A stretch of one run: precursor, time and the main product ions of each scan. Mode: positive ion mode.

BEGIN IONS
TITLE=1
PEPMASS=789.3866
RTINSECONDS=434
125.0010 4
184.0744 100
185.0771 12
786.1256 2
787.1117 4
END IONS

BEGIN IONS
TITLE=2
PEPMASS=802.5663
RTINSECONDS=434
125.0010 11
133.1006 1
184.0737 94
184.0962 3
185.0772 38
186.0792 11
198.0983 1
333.3206 3
385.2809 39
418.3085 32
508.2747 10
579.5392 4
659.5012 7
661.5350 7
661.5631 14
790.6093 5
790.6276 20
800.0996 35
802.5742 100
END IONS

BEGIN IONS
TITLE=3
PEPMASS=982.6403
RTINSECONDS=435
184.0736 13
788.6165 100
982.6478 21
END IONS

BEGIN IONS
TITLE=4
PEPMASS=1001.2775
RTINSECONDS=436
184.0755 35
341.0120 41
342.0212 31
355.0738 100
356.0634 40
357.0616 36
358.0699 26
372.1110 39
373.0905 37
373.1246 12
429.0912 7
505.1234 48
788.6084 72
966.2434 40
END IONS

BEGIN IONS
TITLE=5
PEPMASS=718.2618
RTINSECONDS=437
175.1525 4
337.2747 100
599.4814 26
599.5142 20
END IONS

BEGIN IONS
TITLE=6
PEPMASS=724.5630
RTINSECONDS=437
254.2595 2
255.2598 2
297.3048 2
327.3049 3
328.2869 2
361.2724 10
364.2590 4
580.5315 6
580.5614 2
581.5408 51
581.5798 2
582.0443 2
582.5446 41
582.5749 1
583.5482 93
724.5618 100
END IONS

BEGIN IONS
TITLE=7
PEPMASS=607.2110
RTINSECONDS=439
215.1433 10
216.1455 10
223.0520 27
224.0552 27
225.0569 13
244.1748 8
271.2074 19
272.2115 25
273.2133 23
279.1145 64
280.1181 100
281.1190 40
297.1231 8
298.1284 10
335.1780 35
336.1814 59
337.1804 45
345.0927 10
494.1951 10
495.1963 13
551.2588 29
605.4062 16
END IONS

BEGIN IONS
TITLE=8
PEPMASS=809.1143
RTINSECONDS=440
125.0018 10
184.0743 100
186.1211 3
625.5827 15
625.6025 4
749.5645 19
774.5624 6
785.6748 4
809.1178 12
END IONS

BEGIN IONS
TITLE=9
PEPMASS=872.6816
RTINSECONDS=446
86.0984 1
184.0738 27
753.5282 2
812.0897 1
812.5494 2
813.5619 5
814.6292 100
869.8546 1
869.8934 1
869.9329 1
END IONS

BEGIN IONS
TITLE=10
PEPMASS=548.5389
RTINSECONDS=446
107.0876 1
236.2394 11
252.2694 3
264.2697 40
282.2849 3
518.5239 12
530.5287 16
548.5366 100
END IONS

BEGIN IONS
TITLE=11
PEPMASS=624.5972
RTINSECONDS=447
59.0633 22
264.2639 8
264.2857 2
312.2504 4
589.5064 23
589.5269 5
606.5956 7
624.5970 100
END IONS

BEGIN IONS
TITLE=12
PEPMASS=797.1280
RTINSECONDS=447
184.0734 21
603.0331 25
603.0516 5
612.5623 12
613.5692 70
736.5574 13
737.5640 100
737.6138 10
797.1178 25
END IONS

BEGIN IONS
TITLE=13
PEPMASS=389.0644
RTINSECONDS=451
114.9520 1
116.9691 36
134.9782 4
152.9903 3
195.0361 100
371.0525 15
389.0635 5
END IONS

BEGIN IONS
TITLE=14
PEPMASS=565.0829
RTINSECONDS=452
116.9682 5
178.0341 2
195.0366 26
237.0831 2
252.9567 3
268.9507 2
295.0051 4
310.9970 5
329.0044 9
329.0215 2
353.0369 2
371.0552 100
565.0786 11
END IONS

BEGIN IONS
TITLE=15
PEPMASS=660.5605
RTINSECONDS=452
95.0927 3
121.1002 2
135.1219 7
187.1460 6
199.1506 9
265.2495 8
269.2256 15
287.2341 3
289.2542 5
311.2607 8
337.2740 69
339.2824 41
339.3087 6
363.2858 9
363.3121 6
600.4951 4
625.5193 66
625.5599 12
643.5206 80
660.5521 100
END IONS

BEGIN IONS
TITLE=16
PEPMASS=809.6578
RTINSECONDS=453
184.0726 3
185.0774 1
217.0175 1
262.2529 1
263.2527 1
264.2693 1
265.2729 1
604.6000 1
611.5936 1
615.5000 4
626.5193 1
626.5850 12
629.6078 4
647.6147 1
750.5110 2
750.5756 22
791.6552 5
807.0981 1
809.6476 100
END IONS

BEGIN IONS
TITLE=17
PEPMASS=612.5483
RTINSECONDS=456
55.0605 2
222.0856 2
264.2447 2
264.2640 2
312.2616 1
313.2726 17
314.2768 16
314.2947 4
315.2890 9
337.2726 3
338.2788 10
339.2785 9
339.3052 3
340.2947 10
341.3193 3
356.0647 2
357.0709 6
576.4892 2
576.5146 3
577.5085 100
595.5291 8
612.5429 31
END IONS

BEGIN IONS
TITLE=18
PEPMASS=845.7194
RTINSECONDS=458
184.0735 24
769.6672 1
787.6669 100
845.7126 29
END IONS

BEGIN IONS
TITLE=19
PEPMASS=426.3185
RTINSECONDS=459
93.0726 1
95.0852 1
118.9199 3
162.9467 18
184.0767 5
264.2697 22
374.3739 5
417.3180 22
426.3199 100
END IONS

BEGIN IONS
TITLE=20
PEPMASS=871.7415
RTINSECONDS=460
184.0740 24
812.5791 1
813.6802 100
871.7328 6
END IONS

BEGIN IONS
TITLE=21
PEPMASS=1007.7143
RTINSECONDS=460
184.0738 14
795.6605 1
813.6809 100
1007.7127 18
END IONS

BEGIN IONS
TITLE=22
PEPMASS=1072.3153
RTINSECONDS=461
184.0734 2
184.0887 1
223.0662 1
266.9980 2
281.0441 2
281.0505 2
341.0228 5
355.0704 17
369.1221 1
371.1032 14
415.0345 1
429.0849 14
445.1180 5
445.1348 1
503.0988 4
741.1700 1
1037.2601 8
1072.3046 100
END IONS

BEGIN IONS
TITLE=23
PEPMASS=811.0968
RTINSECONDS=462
184.0746 11
264.2647 3
587.5887 3
605.5939 2
626.5786 5
626.6023 9
627.5831 63
750.5762 9
751.5790 100
811.1007 4
END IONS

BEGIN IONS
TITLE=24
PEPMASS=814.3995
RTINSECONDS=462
86.0991 2
125.0007 5
184.0730 100
185.0772 9
795.6741 3
796.6702 4
811.0914 3
812.0880 3
812.1193 2
812.6819 2
END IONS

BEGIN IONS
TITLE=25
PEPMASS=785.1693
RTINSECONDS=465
184.0724 100
185.0770 3
591.0774 12
END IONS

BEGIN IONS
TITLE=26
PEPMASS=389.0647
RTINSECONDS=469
116.9687 37
134.9786 5
152.9884 3
159.0121 1
195.0358 100
329.0030 2
371.0536 19
389.0649 8
END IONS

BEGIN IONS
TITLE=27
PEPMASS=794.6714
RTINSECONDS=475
184.0731 13
252.2719 1
264.2680 8
264.2957 1
265.2729 7
266.2787 2
282.2737 1
283.2804 1
551.5153 1
613.6083 1
614.6191 5
616.6312 1
632.6433 1
653.5510 1
653.5741 2
699.2694 2
735.5852 1
792.1328 1
792.1626 1
792.2042 1
794.6779 100
END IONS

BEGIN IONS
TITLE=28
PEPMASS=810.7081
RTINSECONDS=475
184.0727 28
252.2710 2
264.2688 26
282.2798 2
600.6017 3
612.6069 14
614.6176 2
627.5302 1
627.5895 3
630.6179 48
648.6304 7
751.5839 6
792.6707 100
808.0552 1
END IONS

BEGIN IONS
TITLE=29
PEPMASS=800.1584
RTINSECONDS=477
184.0747 100
217.0206 9
264.2699 12
411.0456 29
412.0461 12
619.6250 15
621.6193 4
END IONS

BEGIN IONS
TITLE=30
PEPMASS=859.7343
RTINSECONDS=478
184.0733 37
185.0800 1
195.0367 1
600.6050 2
618.6264 2
640.5988 28
764.5932 27
783.6389 1
799.1567 1
799.4771 1
801.6191 3
801.6803 100
823.6415 2
823.6689 8
841.6945 2
859.7242 67
END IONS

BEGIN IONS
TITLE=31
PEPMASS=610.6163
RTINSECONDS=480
59.0617 11
59.0709 5
264.2731 45
337.2740 50
339.2948 13
432.3450 71
575.5051 33
577.5221 16
592.5992 100
END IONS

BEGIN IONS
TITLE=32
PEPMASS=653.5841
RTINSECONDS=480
59.0648 100
59.0739 57
635.4623 28
END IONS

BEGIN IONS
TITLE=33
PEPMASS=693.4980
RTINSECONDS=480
295.1930 12
321.2114 42
339.2168 1
377.2328 11
573.4731 5
577.4678 1
633.4793 54
693.4996 100
END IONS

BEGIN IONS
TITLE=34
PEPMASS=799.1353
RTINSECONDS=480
217.0169 56
393.0287 8
411.0471 100
587.0497 3
587.0684 12
605.0816 38
781.0681 4
781.1022 8
END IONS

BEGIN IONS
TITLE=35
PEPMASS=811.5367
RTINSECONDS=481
184.0737 36
185.0788 2
217.0177 49
262.2523 5
263.2574 3
612.6080 2
613.5995 4
615.6371 2
617.1628 3
617.1848 3
617.5126 100
617.5681 6
628.5190 3
628.5614 3
628.5966 8
631.6205 17
670.6345 2
752.5239 3
752.5895 8
792.6700 4
793.6762 40
811.5397 34
END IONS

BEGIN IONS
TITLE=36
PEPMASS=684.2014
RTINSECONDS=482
73.0502 1
147.0658 2
207.0322 4
221.0836 6
223.0610 1
266.9994 4
281.0505 4
285.0134 1
295.1047 2
324.9878 1
341.0181 23
355.0683 16
359.0308 1
400.9871 3
429.0904 34
475.0056 1
489.0604 1
563.0706 1
643.5222 1
651.1409 1
682.0240 1
684.2040 100
END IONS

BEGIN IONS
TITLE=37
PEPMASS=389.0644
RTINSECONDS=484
114.9547 1
116.9688 36
134.9797 5
152.9894 2
195.0364 100
329.0062 1
371.0538 16
389.0647 7
END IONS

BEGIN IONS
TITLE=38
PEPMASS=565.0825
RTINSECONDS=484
116.9687 4
134.9837 1
195.0362 27
268.9566 4
286.9549 1
295.0012 1
310.9950 9
329.0074 19
353.0432 3
369.9003 1
371.0545 100
565.0826 11
END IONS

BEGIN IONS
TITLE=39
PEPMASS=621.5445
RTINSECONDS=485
81.0725 1
97.1030 1
135.1187 1
195.0406 1
247.2395 7
262.2580 8
263.2568 10
264.2708 2
265.2536 5
280.2629 2
283.2654 2
338.2147 3
339.2914 52
341.3007 2
529.5033 3
565.2494 4
573.5727 2
585.5728 4
603.5330 90
603.5810 45
604.5323 3
621.5403 100
END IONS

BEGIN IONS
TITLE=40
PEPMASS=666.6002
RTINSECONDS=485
184.0765 52
385.3482 100
648.6064 32
648.6315 32
END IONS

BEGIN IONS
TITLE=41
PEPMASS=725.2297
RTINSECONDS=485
59.0633 5
427.0070 35
427.0218 13
448.9915 23
530.9975 20
603.0322 16
621.0353 53
643.5312 11
643.5562 11
664.9990 100
725.2327 52
END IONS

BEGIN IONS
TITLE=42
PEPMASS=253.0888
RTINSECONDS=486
59.0648 40
88.9389 3
114.9561 4
116.9686 84
134.9801 6
152.9895 4
195.0363 100
197.1751 1
253.0909 5
END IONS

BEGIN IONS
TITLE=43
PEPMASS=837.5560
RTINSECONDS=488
654.6147 58
778.6069 100
835.0251 5
END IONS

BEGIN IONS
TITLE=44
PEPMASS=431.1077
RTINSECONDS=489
116.9697 29
134.9795 5
152.9922 4
195.0359 76
195.0564 2
237.0831 100
237.1206 3
431.1097 7
END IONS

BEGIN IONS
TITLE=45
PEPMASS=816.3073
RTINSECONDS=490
86.0983 2
125.0009 5
184.0739 100
185.0764 3
797.6881 7
798.6948 2
813.0988 2
813.1279 1
END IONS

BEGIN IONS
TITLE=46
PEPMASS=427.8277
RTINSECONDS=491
162.9464 11
222.0186 3
427.8290 100
END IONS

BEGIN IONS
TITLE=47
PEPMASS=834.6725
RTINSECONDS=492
184.0729 2
185.0776 1
346.0118 1
392.3918 1
518.8634 1
614.6246 6
632.6338 7
693.6149 1
775.6038 1
794.5607 2
805.1440 6
818.6923 1
832.0211 1
834.6758 100
END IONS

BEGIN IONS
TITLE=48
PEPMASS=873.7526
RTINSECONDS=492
184.0729 19
797.6980 2
813.1050 1
814.5784 2
815.6116 1
815.6949 100
815.7843 2
873.7466 11
END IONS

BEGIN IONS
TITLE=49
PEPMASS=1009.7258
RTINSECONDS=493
184.0732 14
815.6991 100
1009.7289 26
END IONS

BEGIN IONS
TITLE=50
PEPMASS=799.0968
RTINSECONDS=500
217.0176 55
266.2758 2
393.0323 3
411.0465 100
587.0545 30
604.0359 1
605.0710 35
781.0757 8
781.1036 3
799.1072 17
END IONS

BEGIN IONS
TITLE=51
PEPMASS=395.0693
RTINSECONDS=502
140.9858 2
158.9948 2
201.0433 100
232.9846 13
233.9930 8
293.0038 9
335.0501 5
395.0698 62
END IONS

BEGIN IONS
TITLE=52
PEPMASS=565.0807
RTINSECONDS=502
116.9685 4
195.0354 29
252.9618 1
268.9472 5
295.0007 1
310.9987 8
329.0061 15
353.0428 3
371.0535 100
565.0801 8
END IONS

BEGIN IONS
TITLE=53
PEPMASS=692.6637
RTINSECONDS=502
59.0643 11
59.0756 2
616.6144 18
656.6104 7
692.6557 100
END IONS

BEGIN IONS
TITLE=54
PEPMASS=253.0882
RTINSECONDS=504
59.0643 42
88.9388 3
114.9528 3
116.9689 82
134.9793 5
152.9888 3
195.0363 100
253.0897 9
END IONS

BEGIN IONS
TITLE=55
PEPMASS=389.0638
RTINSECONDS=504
116.9686 36
134.9794 5
152.9878 2
195.0365 100
310.9974 1
329.0067 1
371.0555 17
389.0652 6
END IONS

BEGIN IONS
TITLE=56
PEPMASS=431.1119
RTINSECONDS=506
116.9699 23
134.9792 6
152.9903 5
195.0364 81
237.0831 100
431.1157 9
END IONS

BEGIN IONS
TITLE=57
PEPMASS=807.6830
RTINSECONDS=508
59.0655 7
184.0743 37
185.0795 4
507.4009 4
508.4056 24
533.4189 17
534.4240 22
577.5094 2
578.5065 4
604.5236 2
624.5177 4
624.5640 5
725.5421 3
744.4642 3
747.6043 3
747.6294 2
748.5322 2
748.5664 5
748.5901 2
790.6561 30
805.0617 10
807.6797 100
END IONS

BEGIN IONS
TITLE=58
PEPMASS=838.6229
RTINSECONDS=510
184.0749 2
217.0186 12
642.5682 1
644.5931 100
644.6528 2
654.6244 2
655.6172 14
655.6588 2
761.4958 3
773.5266 7
773.5531 4
773.5809 3
778.6100 2
778.6324 2
779.6133 37
780.5430 4
791.5593 8
835.9550 3
836.0129 2
838.6196 63
END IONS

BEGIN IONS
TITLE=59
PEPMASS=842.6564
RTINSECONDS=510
116.9689 11
184.0715 15
184.0837 6
195.0361 100
195.0600 5
630.6099 9
644.5901 4
644.6331 11
648.5769 7
701.6353 9
764.5328 5
842.6675 74
END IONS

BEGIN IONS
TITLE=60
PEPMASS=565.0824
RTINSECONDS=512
116.9685 4
195.0364 29
268.9483 4
295.0007 2
310.9963 7
329.0078 14
353.0434 2
371.0537 100
565.0855 8
END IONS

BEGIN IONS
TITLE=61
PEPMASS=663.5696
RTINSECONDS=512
257.2303 8
313.2707 11
333.2806 7
369.3492 42
383.1432 7
439.2031 15
439.2371 7
469.3239 5
495.2703 69
551.3280 48
607.3841 23
607.4152 3
645.6370 6
661.4733 9
663.5658 100
END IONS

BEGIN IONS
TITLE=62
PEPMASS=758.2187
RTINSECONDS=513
147.0658 2
207.0322 2
221.0844 4
266.9984 1
281.0517 18
295.1027 1
299.0680 1
326.9656 1
341.0179 8
355.0701 6
359.0265 1
400.9869 1
415.0381 6
429.0898 10
475.0051 1
503.1081 14
519.1421 1
741.1837 1
755.8019 1
755.8157 1
758.2213 100
END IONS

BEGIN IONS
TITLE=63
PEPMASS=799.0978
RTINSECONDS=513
217.0176 56
221.0874 1
281.0490 2
341.0223 1
393.0354 4
409.7494 2
411.0467 100
415.0278 2
587.0537 26
605.0328 3
605.0708 29
781.0751 7
781.0936 3
799.1036 22
END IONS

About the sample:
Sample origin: Homo sapiens
Sample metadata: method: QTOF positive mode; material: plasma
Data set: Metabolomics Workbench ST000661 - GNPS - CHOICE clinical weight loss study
